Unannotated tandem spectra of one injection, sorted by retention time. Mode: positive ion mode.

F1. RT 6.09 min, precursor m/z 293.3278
142.118 ... 24
153.095 ... 19
160.133 ... 100
191.152 ... 16
191.179 ... 20
193.157 ... 21
195.101 ... 22
224.019 ... 19
239.143 ... 20
252.973 ... 16
271.141 ... 25
273.209 ... 23
291.152 ... 21

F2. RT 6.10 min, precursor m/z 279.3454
95.085 ... 53
105.069 ... 55
109.109 ... 55
123.114 ... 41
131.090 ... 59
133.109 ... 64
133.137 ... 42
163.109 ... 55
163.150 ... 50
173.093 ... 51
177.126 ... 36
183.125 ... 51
187.143 ... 45
191.138 ... 56
193.877 ... 51
195.137 ... 100
209.145 ... 45
210.154 ... 42
223.164 ... 86
243.210 ... 30
260.157 ... 45
261.217 ... 31

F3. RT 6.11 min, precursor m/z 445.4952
159.119 ... 100
163.074 ... 70
169.097 ... 78
171.036 ... 83
185.093 ... 69
187.116 ... 76
231.131 ... 89
273.187 ... 74
284.001 ... 89
284.279 ... 72
338.347 ... 94
356.246 ... 98
365.152 ... 80
366.310 ... 93
367.293 ... 76
383.158 ... 69
385.268 ... 96
388.117 ... 80
411.171 ... 82
419.265 ... 82
437.721 ... 83
443.310 ... 82

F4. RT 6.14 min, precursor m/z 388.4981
122.970 ... 48
149.945 ... 35
165.088 ... 46
207.979 ... 37
245.154 ... 36
255.216 ... 26
269.121 ... 45
283.263 ... 78
303.185 ... 41
305.149 ... 35
349.146 ... 40
349.180 ... 40
353.226 ... 46
368.076 ... 36
368.191 ... 31
369.135 ... 27
382.380 ... 35
384.250 ... 47
385.148 ... 23
386.152 ... 53
386.253 ... 43
386.278 ... 100

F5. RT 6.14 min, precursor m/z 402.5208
131.067 ... 35
155.079 ... 34
155.106 ... 34
163.069 ... 46
163.087 ... 31
197.127 ... 53
239.239 ... 34
241.145 ... 38
247.127 ... 45
257.249 ... 45
283.265 ... 100
293.196 ... 56
293.230 ... 36
296.216 ... 36
300.875 ... 40
310.214 ... 41
338.340 ... 39
342.268 ... 36
364.246 ... 34
400.207 ... 33
400.339 ... 57
400.378 ... 56

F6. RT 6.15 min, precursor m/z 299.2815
123.114 ... 62
133.096 ... 66
177.069 ... 64
181.154 ... 63
191.169 ... 100
209.194 ... 55
225.109 ... 42
236.056 ... 46
239.083 ... 55
245.061 ... 64
253.205 ... 53
257.239 ... 29
258.159 ... 60
258.255 ... 46
262.236 ... 41
280.342 ... 70
281.753 ... 25
283.260 ... 57
297.080 ... 43
297.272 ... 51

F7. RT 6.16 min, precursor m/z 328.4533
155.141 ... 8
177.006 ... 9
186.024 ... 7
188.958 ... 9
229.137 ... 7
239.120 ... 9
239.238 ... 9
241.217 ... 8
241.962 ... 7
264.073 ... 12
270.838 ... 14
272.146 ... 9
280.229 ... 9
280.292 ... 10
284.351 ... 10
292.294 ... 18
293.289 ... 8
309.244 ... 10
309.811 ... 10
310.308 ... 100
311.311 ... 30
312.321 ... 9

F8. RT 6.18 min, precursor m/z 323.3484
139.109 ... 87
147.087 ... 58
151.110 ... 47
153.138 ... 53
154.949 ... 8
169.055 ... 73
201.090 ... 100
243.935 ... 48
245.224 ... 77
246.085 ... 52
249.226 ... 55
263.056 ... 37
266.254 ... 53
275.199 ... 62
281.246 ... 52
285.278 ... 50
298.936 ... 63
305.210 ... 57
321.246 ... 63
321.314 ... 52

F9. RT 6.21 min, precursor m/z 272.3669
77.060 ... 51
121.095 ... 43
127.107 ... 44
139.111 ... 37
165.086 ... 45
168.140 ... 57
187.144 ... 33
211.212 ... 46
211.979 ... 48
225.220 ... 46
227.120 ... 26
228.042 ... 48
234.192 ... 60
249.059 ... 42
252.940 ... 26
253.212 ... 54
254.214 ... 37
254.256 ... 63
255.227 ... 100
256.236 ... 52
270.201 ... 37
270.312 ... 41

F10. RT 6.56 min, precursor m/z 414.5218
131.000 ... 32
159.126 ... 39
214.118 ... 28
233.189 ... 33
239.128 ... 43
251.172 ... 38
261.928 ... 32
263.076 ... 36
279.219 ... 29
297.271 ... 100
310.280 ... 34
327.192 ... 30
355.280 ... 50
363.213 ... 36
370.209 ... 33
383.291 ... 33
386.254 ... 32
389.177 ... 36
390.210 ... 30
391.166 ... 35
393.704 ... 33
412.420 ... 39

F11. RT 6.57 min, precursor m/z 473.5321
112.988 ... 66
129.090 ... 79
137.922 ... 60
139.079 ... 60
227.198 ... 63
241.086 ... 72
253.207 ... 74
255.967 ... 66
293.111 ... 59
324.327 ... 62
325.275 ... 62
347.178 ... 63
368.779 ... 59
372.745 ... 100
393.211 ... 60
396.913 ... 60
427.241 ... 66
428.220 ... 93
441.302 ... 75
456.354 ... 68
467.484 ... 59
471.266 ... 69

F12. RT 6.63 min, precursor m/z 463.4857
127.031 ... 49
156.075 ... 46
199.120 ... 48
222.969 ... 62
227.201 ... 100
232.946 ... 45
239.091 ... 67
246.067 ... 45
251.162 ... 52
324.850 ... 68
324.961 ... 47
337.158 ... 49
343.351 ... 57
349.246 ... 46
363.283 ... 56
370.125 ... 54
371.159 ... 53
423.174 ... 56
426.159 ... 63
448.925 ... 55
461.249 ... 48
461.740 ... 60

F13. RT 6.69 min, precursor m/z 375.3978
110.105 ... 65
201.018 ... 69
221.122 ... 24
227.197 ... 57
228.161 ... 7
253.934 ... 71
261.807 ... 31
262.032 ... 20
278.811 ... 73
281.245 ... 48
303.119 ... 45
333.145 ... 48
342.206 ... 68
372.350 ... 53
373.245 ... 47
373.341 ... 100
373.376 ... 40

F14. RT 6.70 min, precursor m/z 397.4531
148.969 ... 40
151.151 ... 44
152.070 ... 35
183.093 ... 35
195.073 ... 28
225.025 ... 34
253.132 ... 41
271.153 ... 100
274.146 ... 42
276.930 ... 32
299.248 ... 40
310.302 ... 28
338.249 ... 34
340.199 ... 32
341.720 ... 34
356.195 ... 31
362.286 ... 32
363.286 ... 34
375.178 ... 35
387.727 ... 40
395.235 ... 31
395.268 ... 35

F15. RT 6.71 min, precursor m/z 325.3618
133.098 ... 50
145.023 ... 54
151.891 ... 44
189.040 ... 38
202.022 ... 43
221.058 ... 43
247.250 ... 68
265.248 ... 62
267.264 ... 37
285.090 ... 40
285.277 ... 100
291.190 ... 44
291.853 ... 62
296.182 ... 63
301.186 ... 54
307.299 ... 38
309.238 ... 38
319.227 ... 39
321.161 ... 48
323.179 ... 54
323.215 ... 37
323.250 ... 46

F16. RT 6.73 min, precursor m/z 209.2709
116.862 ... 72
117.073 ... 33
121.099 ... 53
125.980 ... 58
131.001 ... 21
167.014 ... 61
185.880 ... 100
191.178 ... 67
191.830 ... 47
194.161 ... 51

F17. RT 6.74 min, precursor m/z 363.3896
139.005 ... 64
171.068 ... 90
177.112 ... 74
221.097 ... 54
222.107 ... 66
225.253 ... 85
233.155 ... 100
235.122 ... 66
244.940 ... 75
246.081 ... 92
265.187 ... 74
271.170 ... 69
281.120 ... 64
297.119 ... 62
299.993 ... 59
303.034 ... 72
318.673 ... 95
321.179 ... 74
325.193 ... 84
345.192 ... 87
347.306 ... 87
361.239 ... 66

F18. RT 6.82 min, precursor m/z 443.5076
112.085 ... 71
144.071 ... 63
183.112 ... 56
209.932 ... 68
221.106 ... 57
231.992 ... 51
232.129 ... 67
265.894 ... 61
292.142 ... 57
303.141 ... 73
308.074 ... 63
309.282 ... 71
350.242 ... 76
359.192 ... 69
386.182 ... 67
396.012 ... 52
417.750 ... 57
426.341 ... 60
439.234 ... 100
441.071 ... 52
441.257 ... 73
441.385 ... 67

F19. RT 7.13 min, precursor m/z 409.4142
121.099 ... 88
137.132 ... 64
256.226 ... 79
279.167 ... 66
279.225 ... 72
293.140 ... 100
311.300 ... 70
315.192 ... 67
317.655 ... 77
321.066 ... 67
325.283 ... 64
325.308 ... 90
326.278 ... 88
327.276 ... 84
334.398 ... 88
366.771 ... 77
370.224 ... 80
387.247 ... 67
389.691 ... 69
391.338 ... 84
392.390 ... 98
401.258 ... 84

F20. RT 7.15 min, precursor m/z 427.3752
138.967 ... 58
142.939 ... 48
143.105 ... 72
161.126 ... 64
183.099 ... 63
291.229 ... 47
298.328 ... 48
311.286 ... 96
319.186 ... 63
326.019 ... 53
341.211 ... 63
347.255 ... 53
350.239 ... 52
385.257 ... 46
392.315 ... 54
393.025 ... 54
395.669 ... 52
406.055 ... 73
425.219 ... 64
425.282 ... 84
425.334 ... 100
427.380 ... 73

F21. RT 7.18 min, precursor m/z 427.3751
111.078 ... 77
159.137 ... 65
179.181 ... 63
193.120 ... 82
229.212 ... 79
271.177 ... 63
277.097 ... 72
284.990 ... 88
301.222 ... 97
315.188 ... 82
323.259 ... 81
325.330 ... 77
339.225 ... 77
347.318 ... 100
359.227 ... 79
365.244 ... 65
411.220 ... 75
411.260 ... 88
424.788 ... 93
425.210 ... 82
425.264 ... 68
425.366 ... 75

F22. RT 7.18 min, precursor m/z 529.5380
102.063 ... 46
121.102 ... 56
124.080 ... 48
155.096 ... 49
166.089 ... 57
177.115 ... 50
221.141 ... 56
265.153 ... 57
293.249 ... 56
302.197 ... 53
311.289 ... 52
319.136 ... 46
360.226 ... 64
365.142 ... 51
386.758 ... 58
405.237 ... 49
434.311 ... 49
471.340 ... 71
527.310 ... 51
527.390 ... 100
527.440 ... 60
527.509 ... 48

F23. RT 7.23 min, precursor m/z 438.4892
79.907 ... 30
136.009 ... 40
137.071 ... 40
189.161 ... 42
212.765 ... 49
221.129 ... 43
247.150 ... 31
285.138 ... 31
297.702 ... 46
308.190 ... 38
312.269 ... 35
363.326 ... 38
365.274 ... 38
369.279 ... 36
393.372 ... 35
399.243 ... 41
415.192 ... 33
421.343 ... 100
422.353 ... 31
433.249 ... 31
436.270 ... 32
436.781 ... 48

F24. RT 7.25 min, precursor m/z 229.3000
97.069 ... 100
125.098 ... 56
128.955 ... 16
131.103 ... 73
145.928 ... 81
167.148 ... 29
169.078 ... 42
171.086 ... 42
175.139 ... 68
181.160 ... 11
186.111 ... 84
186.956 ... 69
195.127 ... 55
208.132 ... 71
208.161 ... 18
211.059 ... 53
227.152 ... 79

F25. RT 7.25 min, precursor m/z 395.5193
83.953 ... 56
84.117 ... 55
107.084 ... 51
117.074 ... 59
145.105 ... 45
157.100 ... 45
159.112 ... 48
213.169 ... 65
223.105 ... 51
241.849 ... 65
258.154 ... 45
261.223 ... 62
268.161 ... 46
279.228 ... 48
301.288 ... 100
341.285 ... 53
364.849 ... 57
377.329 ... 74
379.335 ... 49
392.288 ... 46
393.208 ... 95
393.300 ... 55

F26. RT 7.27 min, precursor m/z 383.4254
126.094 ... 70
165.162 ... 75
292.272 ... 53
293.242 ... 89
296.119 ... 40
310.959 ... 79
314.994 ... 100
323.248 ... 68
333.260 ... 61
338.346 ... 54
339.259 ... 84
343.354 ... 65
347.285 ... 19
359.834 ... 68
381.225 ... 58
381.292 ... 91
381.386 ... 60

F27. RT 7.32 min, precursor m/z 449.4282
129.034 ... 14
257.726 ... 11
269.246 ... 16
285.067 ... 13
289.218 ... 10
302.955 ... 13
314.302 ... 14
369.295 ... 100
370.298 ... 47
371.293 ... 12
379.684 ... 15
380.343 ... 15
386.719 ... 14
404.253 ... 16
408.103 ... 11
420.346 ... 14
429.184 ... 14
429.348 ... 14
432.335 ... 18
434.759 ... 14
447.110 ... 14
447.269 ... 11

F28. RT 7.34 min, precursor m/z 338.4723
97.069 ... 76
107.084 ... 56
109.097 ... 61
111.081 ... 62
117.990 ... 59
123.120 ... 77
125.129 ... 56
128.105 ... 72
145.059 ... 52
190.225 ... 69
205.191 ... 73
240.261 ... 42
251.017 ... 72
254.249 ... 65
261.255 ... 44
265.251 ... 54
275.198 ... 55
277.213 ... 55
290.180 ... 49
316.185 ... 42
321.312 ... 100
335.665 ... 46

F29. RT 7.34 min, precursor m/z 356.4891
96.926 ... 16
128.147 ... 11
135.117 ... 14
170.156 ... 11
184.172 ... 13
239.167 ... 10
240.233 ... 14
263.237 ... 13
267.252 ... 13
273.258 ... 12
279.270 ... 14
303.307 ... 24
304.304 ... 11
314.288 ... 11
321.310 ... 32
322.315 ... 19
322.361 ... 12
324.240 ... 11
338.339 ... 100
339.346 ... 42
354.261 ... 12
354.297 ... 20

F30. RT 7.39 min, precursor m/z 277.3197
75.034 ... 42
133.067 ... 61
135.124 ... 100
138.062 ... 85
143.997 ... 48
150.027 ... 68
171.113 ... 61
236.152 ... 24
275.121 ... 65
275.197 ... 10

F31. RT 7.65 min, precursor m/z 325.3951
123.116 ... 68
164.895 ... 53
179.102 ... 73
219.200 ... 78
220.152 ... 92
243.067 ... 88
253.249 ... 61
266.249 ... 76
267.263 ... 59
269.144 ... 81
276.291 ... 76
282.842 ... 31
303.161 ... 64
304.225 ... 100
307.238 ... 76
310.309 ... 61
311.291 ... 69

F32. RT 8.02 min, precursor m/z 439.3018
109.102 ... 18
110.072 ... 19
116.051 ... 18
137.917 ... 17
155.097 ... 19
160.121 ... 17
172.115 ... 19
177.004 ... 22
177.123 ... 25
208.078 ... 21
234.029 ... 22
265.250 ... 22
344.211 ... 18
357.679 ... 21
376.335 ... 19
383.074 ... 16
401.183 ... 18
410.379 ... 16
413.206 ... 20
436.825 ... 15
437.248 ... 39
437.321 ... 100

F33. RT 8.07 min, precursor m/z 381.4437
121.063 ... 75
123.837 ... 63
131.000 ... 88
147.116 ... 88
189.167 ... 64
201.012 ... 70
203.148 ... 59
251.106 ... 63
260.825 ... 66
271.234 ... 59
284.068 ... 89
301.293 ... 88
314.999 ... 77
324.298 ... 61
327.226 ... 66
335.273 ... 100
337.298 ... 75
338.337 ... 93
359.070 ... 63
362.271 ... 75
363.305 ... 70
378.796 ... 79

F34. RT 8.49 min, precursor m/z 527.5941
132.984 ... 21
152.981 ... 21
177.060 ... 15
181.121 ... 15
199.135 ... 13
223.094 ... 20
225.111 ... 18
255.855 ... 18
275.069 ... 24
278.103 ... 15
370.920 ... 20
394.931 ... 16
402.972 ... 22
448.178 ... 16
457.319 ... 17
483.222 ... 22
524.361 ... 75
524.865 ... 100
525.287 ... 23
525.362 ... 46
525.868 ... 14
525.915 ... 17

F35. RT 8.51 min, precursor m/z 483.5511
156.976 ... 31
191.102 ... 30
313.274 ... 40
317.082 ... 30
332.970 ... 25
385.379 ... 27
385.813 ... 24
395.211 ... 18
419.503 ... 9
422.259 ... 17
441.119 ... 22
441.241 ... 25
457.395 ... 26
469.445 ... 27
473.299 ... 25
481.261 ... 100
481.354 ... 46

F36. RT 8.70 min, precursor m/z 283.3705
97.058 ... 39
111.081 ... 43
121.098 ... 48
125.136 ... 43
129.925 ... 41
135.115 ... 31
137.130 ... 41
139.109 ... 18
151.148 ... 46
162.976 ... 27
171.129 ... 28
193.196 ... 52
195.003 ... 37
195.209 ... 44
216.185 ... 50
217.101 ... 42
219.212 ... 100
220.220 ... 34
232.103 ... 19
237.217 ... 77
239.156 ... 62
243.182 ... 32

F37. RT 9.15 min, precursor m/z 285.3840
103.079 ... 27
129.088 ... 15
145.121 ... 18
181.155 ... 8
193.225 ... 10
201.180 ... 16
215.056 ... 12
217.112 ... 13
219.213 ... 16
243.132 ... 21
248.134 ... 19
249.716 ... 12
257.250 ... 100
258.252 ... 56
258.321 ... 14
259.089 ... 7
259.752 ... 11
260.051 ... 13
275.262 ... 22
276.277 ... 14
283.126 ... 22
283.206 ... 12

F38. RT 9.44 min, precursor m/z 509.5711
265.224 ... 35
271.123 ... 40
271.300 ... 44
307.039 ... 56
315.152 ... 54
333.707 ... 38
356.097 ... 38
356.177 ... 49
371.998 ... 33
383.043 ... 48
395.148 ... 55
399.874 ... 33
423.846 ... 37
436.324 ... 41
441.541 ... 33
461.691 ... 48
474.697 ... 50
489.534 ... 41
491.690 ... 54
507.394 ... 49
507.574 ... 100
508.062 ... 56

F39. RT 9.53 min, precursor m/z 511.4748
133.022 ... 8
135.033 ... 6
142.972 ... 100
143.976 ... 7
143.993 ... 6
144.931 ... 6
144.968 ... 7
271.043 ... 6
287.147 ... 5
303.053 ... 5
310.071 ... 6
378.428 ... 5
387.248 ... 5
439.293 ... 5
440.800 ... 8
465.475 ... 6
508.712 ... 7
508.963 ... 6
509.426 ... 5
509.462 ... 5
509.500 ... 8
509.671 ... 7

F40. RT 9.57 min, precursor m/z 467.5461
188.054 ... 83
219.081 ... 67
265.964 ... 72
276.078 ... 63
294.939 ... 72
299.143 ... 65
326.933 ... 83
332.008 ... 72
349.391 ... 70
393.184 ... 78
405.916 ... 98
407.891 ... 85
416.821 ... 85
419.792 ... 78
450.045 ... 80
465.150 ... 100
465.226 ... 96
465.290 ... 76
465.328 ... 87
465.405 ... 85
465.512 ... 85
465.774 ... 63

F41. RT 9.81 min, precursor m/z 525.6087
134.998 ... 70
158.918 ... 82
168.103 ... 68
184.886 ... 92
289.825 ... 82
296.253 ... 84
321.659 ... 76
326.980 ... 94
339.234 ... 92
365.227 ... 86
381.296 ... 84
388.330 ... 96
388.844 ... 78
433.297 ... 86
451.371 ... 70
455.461 ... 78
484.692 ... 66
512.974 ... 72
520.760 ... 64
522.355 ... 70
523.284 ... 100
523.602 ... 86

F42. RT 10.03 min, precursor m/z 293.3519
76.028 ... 8
88.045 ... 9
118.111 ... 8
119.908 ... 5
135.105 ... 10
136.069 ... 9
140.175 ... 7
146.175 ... 7
160.009 ... 7
160.133 ... 100
160.970 ... 4
161.053 ... 6
161.136 ... 18
161.827 ... 3
162.156 ... 5
162.184 ... 3
226.950 ... 6
228.863 ... 9
246.213 ... 6
258.865 ... 8
267.266 ... 8
275.233 ... 6

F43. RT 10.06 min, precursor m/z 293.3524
125.124 ... 59
158.962 ... 37
159.978 ... 44
160.132 ... 100
162.140 ... 34
171.938 ... 5
236.843 ... 5
249.153 ... 30

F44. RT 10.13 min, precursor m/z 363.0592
90.983 ... 62
158.962 ... 100
162.062 ... 34
193.117 ... 38
226.952 ... 98
226.982 ... 42
361.108 ... 47
361.147 ... 86

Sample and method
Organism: Homo sapiens
Acquired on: maXis
Clinical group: healthy
Extract: ethanol-water (1:1)
Method: electrospray ionization (positive), C18 reverse phase, maXis Impact
Material: skin swab
Study: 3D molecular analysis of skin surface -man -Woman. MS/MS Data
